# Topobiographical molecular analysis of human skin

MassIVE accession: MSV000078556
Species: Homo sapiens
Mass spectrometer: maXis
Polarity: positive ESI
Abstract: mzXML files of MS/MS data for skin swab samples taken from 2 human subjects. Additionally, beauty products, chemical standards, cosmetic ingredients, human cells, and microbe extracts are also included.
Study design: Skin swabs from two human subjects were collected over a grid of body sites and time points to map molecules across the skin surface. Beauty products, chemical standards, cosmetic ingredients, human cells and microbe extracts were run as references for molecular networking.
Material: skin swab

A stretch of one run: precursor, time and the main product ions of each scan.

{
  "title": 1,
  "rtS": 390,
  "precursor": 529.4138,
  "Mz": [527.8840,527.4357,526.4271,523.3497,521.8604,521.3699,520.8702,463.2550,363.2969,363.0734,358.9182,353.7167,347.7631,333.1828,299.2560,298.1680,243.1488,221.1408,210.1159,199.1307,188.1075,133.0867],
  "intensity": [25,71,96,57,46,77,100,20,19,21,19,19,20,30,19,20,24,30,23,25,20,23]
}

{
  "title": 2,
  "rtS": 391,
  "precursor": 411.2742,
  "Mz": [397.2901,394.3568,391.1956,372.1631,371.1618,335.0095,300.3589,271.1551,263.1429,249.1155,239.1291,201.1304,177.1084,173.1291,165.0917,145.1273,133.0661,131.0488,130.0447,121.0662,119.0861,91.0577],
  "intensity": [56,24,21,18,34,17,18,100,20,20,19,20,16,16,16,20,18,16,18,38,18,17]
}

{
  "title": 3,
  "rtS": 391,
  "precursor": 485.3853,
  "Mz": [483.8498,483.6727,483.4103,483.3522,482.4021,480.3117,479.8192,479.3203,477.8452,477.3435,476.8454,401.1626,395.7505,395.2229,393.2428,392.7449,384.2326,301.2710,295.6903,221.1346,177.1138,133.0844],
  "intensity": [14,12,19,21,16,11,34,45,22,89,100,20,10,19,14,17,14,11,12,19,13,32]
}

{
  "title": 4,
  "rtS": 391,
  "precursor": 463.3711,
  "Mz": [461.2984,460.1633,458.3070,457.8127,457.3078,456.8142,456.3304,455.8330,455.3289,454.8314,453.3213,446.3129,432.8043,419.2220,373.2082,370.7345,362.7229,362.2234,177.1112,164.1044,133.0855,131.0692],
  "intensity": [8,6,8,20,43,6,11,12,46,100,6,11,9,6,12,8,9,14,12,5,16,5]
}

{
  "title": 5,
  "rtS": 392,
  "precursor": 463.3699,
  "Mz": [461.8329,459.3520,457.8110,457.3080,455.8340,455.3306,454.8314,446.3225,373.2097,371.2357,370.7339,362.2243,335.7551,243.1487,221.1368,213.2199,199.1246,195.1202,186.0760,177.1106,144.0753,133.0855],
  "intensity": [11,7,31,50,13,50,100,10,13,7,8,14,8,8,8,9,13,8,7,14,7,11]
}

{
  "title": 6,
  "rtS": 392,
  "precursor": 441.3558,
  "Mz": [439.8209,439.1949,436.3003,435.7961,435.2949,434.3305,433.8167,433.3165,432.8158,424.3055,421.3559,351.1995,348.7264,340.2116,331.1648,287.6845,257.2496,243.1518,232.1305,221.1353,177.1118,133.0851],
  "intensity": [8,10,9,38,49,7,19,53,100,9,9,11,10,19,9,7,7,8,12,7,8,20]
}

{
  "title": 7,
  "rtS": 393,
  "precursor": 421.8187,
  "Mz": [420.2785,419.2769,413.7823,413.2801,411.8064,411.3018,410.8047,407.3337,391.2585,329.1890,319.2000,318.1993,310.2731,239.1490,221.1372,199.1263,188.1007,177.1126,163.0727,155.0984,133.0865,105.0330],
  "intensity": [36,86,80,100,45,27,41,35,14,34,13,14,10,13,21,16,9,18,17,9,13,11]
}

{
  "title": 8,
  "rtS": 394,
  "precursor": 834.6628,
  "Mz": [832.0047,830.0331,827.5034,818.5864,817.5882,636.3999,624.3600,578.2919,427.1563,421.2965,396.2609,365.1401,338.1060,315.2903,234.9814,190.9705,189.0822,175.9738,157.0855,133.0857,129.0829,117.0938],
  "intensity": [44,46,48,100,78,46,41,48,46,46,50,44,48,28,46,48,48,44,46,46,48,44]
}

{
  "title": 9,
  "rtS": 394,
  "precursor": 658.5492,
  "Mz": [642.4859,641.4871,639.4065,535.3085,483.3972,482.3885,460.2791,459.2805,451.3466,410.3022,371.2294,365.1257,331.2356,321.2065,315.2822,265.1607,253.1894,233.1746,161.0574,135.0897,131.0670,111.0783],
  "intensity": [44,100,29,18,18,22,18,36,21,19,19,32,24,23,18,17,18,19,18,18,26,18]
}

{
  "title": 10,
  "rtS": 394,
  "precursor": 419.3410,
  "Mz": [413.7798,413.2797,411.3035,410.8004,391.2742,336.2770,335.1951,329.1842,326.7056,318.1938,317.2352,254.1488,214.1612,213.2195,181.0927,177.1115,166.0893,164.0790,163.0746,143.0701,133.0868,105.0359],
  "intensity": [38,100,43,75,23,19,20,33,20,51,24,21,19,20,19,26,24,23,21,21,20,34]
}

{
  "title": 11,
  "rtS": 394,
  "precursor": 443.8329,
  "Mz": [442.3054,441.3239,439.8225,437.3161,436.2943,435.2946,433.8201,433.3125,432.8073,422.9999,421.7741,351.2010,349.2142,315.1777,311.2790,301.2713,298.1714,279.7581,209.0481,188.1020,127.1499,116.0763],
  "intensity": [35,39,35,27,26,54,44,100,53,26,27,60,28,42,30,26,27,26,28,35,28,27]
}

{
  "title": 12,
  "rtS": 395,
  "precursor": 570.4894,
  "Mz": [568.4355,560.8456,555.4302,554.4396,553.4285,545.2764,539.4840,537.3297,527.9966,480.8303,472.7903,372.2311,371.2281,362.2176,331.2066,288.0387,239.1475,207.1437,199.1222,133.0867,117.0895,107.0875],
  "intensity": [15,11,19,31,100,12,11,12,10,12,12,12,32,12,14,11,20,12,11,52,10,12]
}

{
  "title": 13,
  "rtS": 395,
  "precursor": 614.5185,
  "Mz": [612.4529,611.4219,611.3727,598.4606,597.4534,592.2157,514.7773,499.3665,419.2667,419.1730,415.2549,243.1177,239.0851,227.2321,227.1183,217.2036,201.9149,199.1194,189.0419,186.1276,169.1006,133.0870],
  "intensity": [33,24,27,59,100,24,23,46,29,25,33,22,22,25,22,22,22,31,46,22,23,31]
}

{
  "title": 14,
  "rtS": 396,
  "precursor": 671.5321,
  "Mz": [652.5017,627.4689,539.4055,503.3109,475.3161,451.3577,407.3302,364.7040,302.2817,301.2705,265.1640,257.2472,256.1686,255.2339,236.1409,221.1367,205.1446,177.1100,169.1935,161.1159,133.0848,117.0910],
  "intensity": [12,12,13,20,10,14,12,11,10,24,22,30,11,11,11,53,16,41,13,32,100,12]
}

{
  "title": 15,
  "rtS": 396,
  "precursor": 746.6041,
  "Mz": [744.5490,743.5515,730.5353,729.5318,710.4545,702.5067,557.8551,547.3320,533.3231,531.8686,388.8044,386.8115,383.2264,373.9502,331.1885,315.6825,311.1176,258.0558,228.1531,221.1328,161.1229,133.0855],
  "intensity": [35,34,62,100,35,32,40,43,35,38,35,35,37,34,34,37,37,32,40,54,31,32]
}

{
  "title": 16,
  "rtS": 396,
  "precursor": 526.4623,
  "Mz": [510.4058,509.4009,507.3730,499.5902,493.2779,375.2200,365.1712,353.2254,337.2949,328.1966,327.2024,315.2959,271.2637,263.2363,227.2321,221.1374,203.1089,183.2113,177.1116,133.0843,125.1024,111.1181],
  "intensity": [16,100,11,8,8,8,8,11,8,10,37,17,15,8,8,15,9,12,14,18,8,13]
}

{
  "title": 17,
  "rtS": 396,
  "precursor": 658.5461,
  "Mz": [655.3926,652.8857,643.4816,642.4863,641.4822,640.3480,619.4960,581.4180,577.3654,563.3984,562.3984,561.3982,543.3813,459.2742,309.1932,283.1736,271.2643,265.1620,184.0773,177.1139,133.0864,118.0963],
  "intensity": [16,12,15,41,73,12,12,12,14,15,43,100,24,35,12,16,15,20,11,26,24,12]
}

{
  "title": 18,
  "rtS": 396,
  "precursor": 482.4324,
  "Mz": [480.8206,467.3832,466.3815,465.3778,384.2378,315.2870,314.2652,284.1790,283.1733,271.2641,265.1656,232.1344,221.1369,213.1614,183.2070,178.1165,177.1158,167.1080,134.0909,133.0857,131.0510,124.0749],
  "intensity": [17,9,28,100,9,6,11,7,40,18,12,7,7,6,10,7,9,6,7,27,8,7]
}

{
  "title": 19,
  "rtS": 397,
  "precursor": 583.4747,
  "Mz": [580.9250,580.4189,574.3746,571.9012,495.3853,483.2715,416.2569,415.2503,301.2742,283.1738,265.1627,258.2514,257.2469,243.1509,221.1380,213.2199,178.1138,177.1123,170.1971,161.1163,133.0853,117.0890],
  "intensity": [11,12,16,11,14,16,16,38,50,12,26,19,59,17,58,38,15,100,12,17,99,27]
}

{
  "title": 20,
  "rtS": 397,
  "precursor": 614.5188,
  "Mz": [612.4655,611.3186,606.4079,599.4546,598.4608,597.4539,577.0206,539.4236,475.0451,422.3539,415.2551,399.3625,340.2076,315.2831,309.1869,301.2656,265.1656,189.0411,177.1110,173.1538,133.0863,109.0986],
  "intensity": [13,11,14,11,31,100,12,15,11,15,37,23,12,14,13,27,11,13,30,17,20,14]
}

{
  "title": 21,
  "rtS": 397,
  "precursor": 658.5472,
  "Mz": [656.5073,642.4892,641.4809,563.4098,562.4024,561.3962,543.3875,482.3704,475.3181,460.2898,371.2269,366.2966,311.2614,309.1918,277.0941,221.1370,193.1029,183.2097,177.1087,133.0841,131.0844,95.0465],
  "intensity": [12,29,64,23,37,100,35,14,12,15,12,18,14,16,12,18,12,19,17,40,19,13]
}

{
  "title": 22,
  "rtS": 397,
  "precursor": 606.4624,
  "Mz": [604.4406,603.9233,603.4745,596.8986,586.8333,586.4494,585.8174,568.7929,505.2989,503.8118,419.2707,370.3257,367.1342,366.3042,365.1275,337.1051,275.8940,243.1455,227.1662,183.2124,175.1360,147.1123],
  "intensity": [100,60,74,63,83,83,63,74,71,66,100,97,69,60,63,60,66,71,66,57,63,57]
}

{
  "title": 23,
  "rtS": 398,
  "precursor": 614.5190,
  "Mz": [606.3929,599.4636,598.4609,597.4554,466.3235,415.2570,363.2435,354.2161,315.2861,309.1894,290.2529,283.2556,271.2683,271.0380,231.1327,187.1106,177.1086,173.1522,155.1008,134.0899,133.0859,124.9867],
  "intensity": [11,32,38,100,12,21,12,11,12,23,11,11,17,11,12,11,22,19,11,12,17,13]
}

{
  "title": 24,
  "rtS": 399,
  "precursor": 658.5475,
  "Mz": [657.0052,656.4939,643.4983,642.4830,641.4832,597.4688,561.4073,553.4406,485.1736,469.3081,463.7214,460.2799,459.2758,404.3476,377.1983,341.2741,265.1573,183.2087,177.1164,167.1081,133.0848,113.1370],
  "intensity": [19,18,19,60,100,16,24,15,11,12,11,15,34,11,11,12,11,13,13,12,19,15]
}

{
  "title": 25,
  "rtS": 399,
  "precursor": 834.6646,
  "Mz": [818.5894,817.5878,807.8276,751.3928,739.5029,738.5058,737.5043,737.2681,733.5372,719.4798,687.9078,517.3608,499.2349,451.2029,387.2379,301.0828,283.2639,271.2690,265.1656,179.0836,133.0853,99.0437],
  "intensity": [26,31,10,12,15,27,100,9,11,20,10,11,10,10,9,9,12,12,10,10,29,8]
}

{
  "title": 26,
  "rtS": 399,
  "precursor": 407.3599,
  "Mz": [405.7200,391.2276,363.3064,312.2597,311.2549,257.2468,250.0986,240.2094,240.1534,239.2459,239.1475,227.1513,214.2186,213.2182,178.1178,177.1121,170.2012,169.1968,134.0884,133.0855,117.0917,111.1160],
  "intensity": [10,12,14,13,21,13,9,8,12,8,74,9,8,13,12,25,10,18,10,100,8,19]
}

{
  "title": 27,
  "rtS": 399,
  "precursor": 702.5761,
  "Mz": [687.5310,686.5058,685.5082,665.5246,606.4378,605.4196,587.4177,462.2712,403.3414,365.1409,353.2141,345.2316,337.0989,315.2845,254.1488,221.1409,215.1282,199.1026,184.2176,177.1141,155.1058,127.1454],
  "intensity": [29,61,100,22,47,95,41,23,26,22,28,30,27,35,22,42,24,22,22,22,27,22]
}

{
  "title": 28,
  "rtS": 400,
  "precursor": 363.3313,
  "Mz": [343.3099,342.7097,341.6800,319.2845,301.2762,257.2448,213.2213,196.1263,195.1229,195.0252,178.1160,177.1121,169.1969,164.0743,151.0968,134.0877,133.0855,127.1544,117.0856,105.0326,97.0981,89.0605],
  "intensity": [6,6,7,8,7,8,7,11,92,6,13,20,14,9,10,6,100,7,7,9,6,7]
}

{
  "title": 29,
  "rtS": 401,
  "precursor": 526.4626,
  "Mz": [511.4098,510.4069,509.4034,337.2696,328.2030,327.2008,315.2888,309.1907,279.2098,271.2622,268.0488,265.1645,239.1492,227.2317,221.1366,188.0858,183.2098,177.1105,133.0849,117.0745,116.0806,74.9350],
  "intensity": [10,41,100,5,8,25,7,6,5,15,6,6,7,11,7,8,9,21,24,5,5,4]
}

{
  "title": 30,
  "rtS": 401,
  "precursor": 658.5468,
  "Mz": [643.4799,642.4901,641.4838,607.3881,605.3857,574.6692,459.2777,406.2531,385.2766,341.2657,327.1992,315.2897,271.2650,265.1732,229.9919,221.1390,177.1135,147.0449,137.0983,133.0873,119.0858,89.0616],
  "intensity": [35,61,100,17,16,17,50,16,15,35,16,27,22,16,17,23,25,17,16,20,14,14]
}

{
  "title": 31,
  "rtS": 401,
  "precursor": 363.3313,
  "Mz": [361.3678,271.2216,257.2501,243.0993,213.2159,196.1294,195.9480,195.1235,178.1167,177.1112,169.1929,164.0810,163.0771,161.1029,151.0975,133.0854,124.0839,117.0917,113.1316,107.0692,106.0394,105.0332],
  "intensity": [9,6,9,7,12,17,6,100,8,21,17,10,9,6,27,67,6,9,11,6,11,9]
}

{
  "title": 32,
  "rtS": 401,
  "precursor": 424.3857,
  "Mz": [409.3383,408.3412,407.3374,381.2754,313.2149,301.2785,299.2952,298.7348,257.2495,240.1514,239.1488,222.1436,221.1403,215.1254,190.1171,179.1130,178.1128,177.1109,169.1947,167.1082,134.0887,133.0860],
  "intensity": [9,27,100,4,4,7,4,6,6,4,41,4,5,4,4,4,6,9,4,5,5,24]
}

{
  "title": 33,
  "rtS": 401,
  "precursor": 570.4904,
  "Mz": [555.4407,554.4328,553.4315,552.4965,537.0029,521.8931,513.2542,372.2339,371.2279,353.2213,327.2019,315.2964,297.2402,283.1701,271.2625,265.1608,226.1905,222.1433,221.1349,183.2083,177.1101,133.0842],
  "intensity": [13,40,100,7,8,9,7,11,39,9,12,9,13,10,10,12,6,9,9,15,21,20]
}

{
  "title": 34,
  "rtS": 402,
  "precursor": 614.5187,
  "Mz": [612.4757,611.9337,599.4604,598.4630,597.4584,555.3414,416.2627,415.2525,381.8268,353.2184,337.1028,324.3590,315.2927,293.2076,283.2606,271.2625,265.1635,183.2114,177.1104,159.1155,151.1206,133.0859],
  "intensity": [14,8,8,21,100,8,10,40,9,15,14,9,19,8,11,8,12,11,9,8,8,13]
}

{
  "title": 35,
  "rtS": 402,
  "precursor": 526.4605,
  "Mz": [511.4106,510.4102,509.4054,329.2051,328.2031,327.2017,315.2885,309.1905,286.0614,283.1770,269.0508,268.0481,265.1615,240.1520,239.1500,221.1379,188.0898,183.2110,177.1115,173.1501,144.0649,133.0863],
  "intensity": [6,42,100,5,8,59,8,6,5,9,7,30,9,6,7,10,14,16,15,6,5,23]
}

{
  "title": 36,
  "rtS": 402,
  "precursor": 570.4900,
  "Mz": [568.4417,555.4285,554.4391,553.4319,549.9060,509.4149,489.3035,469.3387,426.8321,372.2261,371.2282,317.2992,283.2675,282.2612,282.1978,274.2061,230.1517,223.1510,221.1396,177.1133,133.0846,128.1586],
  "intensity": [11,19,37,100,7,6,6,7,6,16,54,6,7,6,6,6,7,6,12,9,17,7]
}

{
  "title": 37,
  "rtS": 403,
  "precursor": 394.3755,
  "Mz": [379.3225,378.3290,378.2844,377.3248,326.2074,296.1803,295.2462,271.2594,255.2087,229.1902,227.2144,221.1399,196.1243,195.1216,183.2096,177.1105,151.0947,149.0211,145.1010,133.0846,127.1459,107.0727],
  "intensity": [9,13,5,100,6,5,5,7,5,5,5,6,14,75,4,13,8,6,5,9,6,6]
}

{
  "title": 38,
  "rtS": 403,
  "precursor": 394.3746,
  "Mz": [391.2825,379.3289,378.3266,377.3918,377.3251,353.1116,343.2586,332.2065,315.2945,295.3052,271.2680,196.1273,195.1226,183.2092,177.1129,151.0992,145.9501,141.1599,140.0707,139.1499,133.0864,117.0918],
  "intensity": [6,7,32,6,100,5,5,6,6,7,5,7,84,11,9,5,6,6,5,7,16,7]
}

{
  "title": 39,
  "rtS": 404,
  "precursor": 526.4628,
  "Mz": [511.4057,510.4062,509.4058,506.8069,491.3694,466.3888,465.3808,422.3596,328.2088,327.2013,315.2867,309.1906,283.1796,268.0467,267.1653,239.1479,222.1336,221.1383,204.0321,183.2129,177.1122,133.0868],
  "intensity": [3,26,100,3,5,3,4,3,11,41,5,9,5,7,4,5,4,11,4,6,13,20]
}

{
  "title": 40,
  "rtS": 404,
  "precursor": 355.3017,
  "Mz": [353.2690,353.1711,336.2903,333.3054,332.3053,332.2246,331.3013,313.2953,299.2094,261.1410,241.1196,195.1725,187.1355,177.1072,177.0728,113.0780,106.0471,101.0404,98.0787],
  "intensity": [22,49,24,50,26,32,29,100,29,34,29,31,29,28,28,44,35,28,31]
}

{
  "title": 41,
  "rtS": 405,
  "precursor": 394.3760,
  "Mz": [379.3279,378.3312,377.3265,355.3604,353.1660,334.2206,296.1804,291.0295,271.2611,221.1390,196.1295,195.1227,183.2187,177.1112,173.1266,167.0311,163.9747,141.1717,136.0203,133.0867,113.1338,89.0605],
  "intensity": [4,13,59,4,5,4,5,4,4,4,11,100,10,11,4,4,4,5,4,21,7,5]
}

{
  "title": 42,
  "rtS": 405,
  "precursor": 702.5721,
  "Mz": [687.5236,686.5110,685.5110,632.4362,569.3201,503.3050,403.3372,381.2144,364.1988,363.1955,345.2726,315.2868,280.2740,276.1474,265.1653,229.0823,228.1324,221.1346,218.0954,181.1169,177.1109,121.0312],
  "intensity": [21,53,100,11,12,26,15,15,23,13,11,22,12,12,11,13,12,18,13,12,40,11]
}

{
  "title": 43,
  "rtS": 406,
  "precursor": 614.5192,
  "Mz": [599.4593,598.4607,597.4588,553.4487,509.4016,416.2563,415.2497,403.3474,371.2286,359.3092,327.1984,315.2865,309.1908,271.2630,265.1645,239.1477,227.2388,221.1368,183.2113,177.1114,175.0931,133.0860],
  "intensity": [11,42,100,5,5,10,28,4,6,4,13,13,6,8,12,5,6,15,13,17,4,25]
}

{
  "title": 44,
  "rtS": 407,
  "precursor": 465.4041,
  "Mz": [435.2192,428.3038,416.1970,405.1158,377.2062,338.1976,321.1569,315.2905,284.1777,283.1744,255.2291,239.1506,227.2365,227.1754,195.1209,183.2099,178.1134,177.1127,173.1109,133.0848,127.1500,117.0960],
  "intensity": [9,8,7,9,7,8,8,8,17,100,10,11,8,7,18,8,7,23,7,45,13,9]
}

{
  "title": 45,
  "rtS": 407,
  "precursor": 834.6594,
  "Mz": [827.5266,819.5790,818.5883,817.5756,635.3844,580.2877,571.3568,403.2263,399.3064,380.8873,340.2152,285.2754,284.2711,284.1549,283.2620,271.2741,249.1501,241.1040,207.1353,133.0854,109.0988,107.0464],
  "intensity": [33,38,36,62,32,26,32,24,34,26,30,31,45,24,100,27,24,26,26,37,30,24]
}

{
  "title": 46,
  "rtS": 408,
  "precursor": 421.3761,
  "Mz": [365.1922,362.2288,361.2207,330.1631,329.1592,305.1535,273.0956,269.1383,260.1594,259.1531,239.1482,217.0341,213.0747,195.1236,185.0815,183.2092,157.0139,151.0964,139.0047,133.0856,129.0180,111.0069],
  "intensity": [18,15,28,16,47,14,60,21,25,76,88,55,47,14,100,22,45,14,21,36,41,27]
}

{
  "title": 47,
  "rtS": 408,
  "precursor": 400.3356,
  "Mz": [361.2218,337.2074,329.1577,307.1781,287.1494,273.0956,259.1530,231.0833,218.0307,217.0338,214.0809,213.0747,186.0837,185.0808,158.0164,157.0127,147.0269,143.0891,139.0023,129.0183,111.0068,107.0875],
  "intensity": [10,5,11,5,10,24,100,9,5,39,5,25,10,92,6,59,4,4,28,45,26,4]
}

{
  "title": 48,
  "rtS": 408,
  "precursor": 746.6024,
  "Mz": [743.4709,741.9667,730.5333,729.5374,726.4683,718.3086,691.4375,685.4958,547.3342,522.3472,485.3023,473.3310,432.4694,376.2491,375.3012,315.2860,313.2772,284.2684,283.2613,175.0966,161.1180,111.1133],
  "intensity": [31,29,77,100,20,19,19,23,53,20,22,22,20,19,21,23,30,21,41,24,20,19]
}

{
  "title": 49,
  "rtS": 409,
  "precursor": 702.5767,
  "Mz": [687.5085,686.5139,685.5114,682.4722,597.4395,503.3060,447.3602,441.2664,398.2455,337.1034,315.2859,309.1861,283.2640,271.2638,265.1634,231.0936,221.1354,177.1099,161.1154,133.0861,118.9405,111.1140],
  "intensity": [9,33,100,12,9,27,11,9,8,13,17,10,24,10,14,8,21,32,8,15,8,9]
}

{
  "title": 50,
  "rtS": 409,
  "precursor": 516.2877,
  "Mz": [514.3523,500.4440,453.3369,414.7561,406.2470,377.1958,330.2016,321.1728,203.1713,199.1264,189.0959,178.0949,177.0911,175.0993,174.9917,133.1028,123.0429,119.0468,118.0964,115.0526,105.0339,101.0443],
  "intensity": [10,11,10,10,16,38,11,18,9,10,9,23,100,9,11,12,13,13,11,10,35,11]
}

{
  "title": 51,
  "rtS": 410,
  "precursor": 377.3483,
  "Mz": [364.1499,363.3119,347.1922,301.2863,297.1629,281.2471,263.0718,245.1088,232.1162,220.9052,215.1340,203.0692,196.1281,195.1214,177.1122,169.1006,163.0237,152.1022,133.0854,127.1491,121.1041,107.0696],
  "intensity": [7,7,10,9,9,24,9,8,8,7,8,8,24,100,25,7,7,8,65,14,10,19]
}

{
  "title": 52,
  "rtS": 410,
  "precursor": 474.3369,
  "Mz": [432.3700,424.3405,394.3590,379.3324,378.3311,377.3250,373.6580,373.2198,345.2390,283.1702,277.1457,265.2465,232.1299,227.1212,210.1140,195.1221,189.1068,177.1104,145.1081,144.0841,135.0411,117.0916],
  "intensity": [5,5,9,7,15,100,5,6,6,6,8,5,7,6,6,9,5,16,7,6,5,6]
}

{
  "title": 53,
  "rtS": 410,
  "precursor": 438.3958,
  "Mz": [435.2106,432.2914,422.3545,421.3516,361.2269,315.2866,271.2650,252.1622,240.1534,239.1487,221.1375,210.9220,195.1235,183.2101,177.1126,175.1360,151.0961,149.0284,133.0876,131.0715,127.1477,113.1341],
  "intensity": [7,5,22,74,6,7,8,6,15,100,9,5,5,8,19,5,15,5,16,5,5,5]
}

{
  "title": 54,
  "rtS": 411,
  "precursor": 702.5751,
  "Mz": [697.4177,695.9589,695.4656,686.5167,685.5035,637.3079,595.6995,594.0557,503.3083,415.2368,375.3124,365.1371,361.2001,283.2612,282.2480,281.2432,227.1272,221.1395,177.1115,157.0182,140.0752,133.0868],
  "intensity": [24,24,25,36,68,24,28,24,100,26,27,25,33,45,24,46,24,27,41,29,24,62]
}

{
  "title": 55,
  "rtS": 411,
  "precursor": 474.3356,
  "Mz": [463.2759,423.3504,419.2175,413.3773,394.3542,378.3304,377.3244,376.9702,373.7193,332.1659,271.2645,231.1750,197.1310,195.1236,193.1608,188.0964,187.0834,177.1095,175.0912,133.0869,120.0858,109.1028],
  "intensity": [6,7,5,6,10,28,100,6,6,6,9,6,6,9,6,5,6,8,7,8,6,5]
}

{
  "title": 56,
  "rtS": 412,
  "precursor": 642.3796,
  "Mz": [639.7492,622.4500,620.4115,607.2910,476.2494,475.2474,457.2397,419.2223,418.3022,367.8239,325.1832,315.2950,309.2811,283.2621,221.1387,209.1160,191.1062,177.1140,161.0573,147.0809,135.0813,107.0494],
  "intensity": [16,17,18,22,28,56,16,20,23,19,27,16,19,28,16,18,100,16,17,20,95,44]
}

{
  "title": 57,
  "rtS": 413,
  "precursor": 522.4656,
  "Mz": [509.4044,498.4841,493.1187,465.3795,455.7581,327.2024,309.1927,302.2152,291.1966,289.2361,283.2641,271.2667,269.1364,265.1676,233.1759,227.2399,221.1427,177.1098,145.1220,143.1080,133.0846,105.0705],
  "intensity": [100,7,7,11,6,44,10,7,6,11,10,6,6,8,7,12,9,17,48,7,13,6]
}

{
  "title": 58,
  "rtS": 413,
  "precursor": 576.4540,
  "Mz": [557.4370,539.4099,461.0321,459.2682,414.3799,413.3732,395.3737,384.2076,381.3603,340.1744,324.2278,283.2631,283.2036,239.2427,219.1269,213.0481,208.1262,174.1140,173.1159,133.0850,109.0965,107.0854],
  "intensity": [57,49,49,39,92,100,43,45,37,37,41,71,39,41,43,43,43,55,43,41,39,45]
}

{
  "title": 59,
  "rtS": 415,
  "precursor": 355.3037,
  "Mz": [353.1674,338.2758,337.2747,331.3007,314.2924,313.2917,264.2379,263.2364,246.2293,245.2256,207.1695,179.1773,165.1627,163.1462,161.1333,155.1416,153.1053,151.1474,147.1148,142.9369,137.1335,109.0997],
  "intensity": [15,15,53,14,12,17,15,100,15,64,13,13,16,15,17,15,11,21,14,11,28,27]
}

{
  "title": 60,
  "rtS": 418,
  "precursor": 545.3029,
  "Mz": [542.3584,532.2852,509.3388,508.9530,507.5143,507.2769,467.4209,466.4056,434.2080,410.3268,396.2296,337.2437,309.2711,265.2501,262.8401,252.0868,231.1240,221.1420,211.0711,201.1052,142.9371,121.1012],
  "intensity": [43,38,42,40,38,43,79,100,38,38,42,38,40,38,40,38,51,45,42,49,62,36]
}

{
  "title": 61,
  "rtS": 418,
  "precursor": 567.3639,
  "Mz": [565.3633,554.4304,553.4321,550.2992,488.3665,487.3571,465.3608,444.3274,443.3342,371.2293,327.2089,315.2914,309.1935,287.1220,286.0626,271.2640,269.0565,268.0486,265.1606,221.1369,177.1144,133.0858],
  "intensity": [11,24,100,9,9,26,11,9,18,22,9,14,9,9,19,13,11,57,8,9,16,20]
}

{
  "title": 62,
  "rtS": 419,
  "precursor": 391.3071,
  "Mz": [259.2359,258.2733,258.2302,257.2264,215.1814,195.1204,187.1490,175.1477,167.0362,161.1313,151.0180,149.0211,147.1414,147.1159,145.0962,133.1012,123.1162,119.0859,111.1172,105.0656,95.0877,93.0733],
  "intensity": [5,4,28,100,11,7,6,11,6,6,4,6,4,9,4,13,10,7,4,4,4,6]
}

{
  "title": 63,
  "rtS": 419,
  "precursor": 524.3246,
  "Mz": [522.2206,521.2200,517.1758,511.4065,510.4099,509.4042,445.3380,444.3395,443.3336,421.3618,395.9841,328.2049,327.2013,315.2909,271.2632,221.1360,195.1215,183.2115,177.1129,133.0844,117.0884,89.0616],
  "intensity": [10,17,4,7,20,100,7,26,77,5,3,4,31,15,7,7,5,4,12,18,3,3]
}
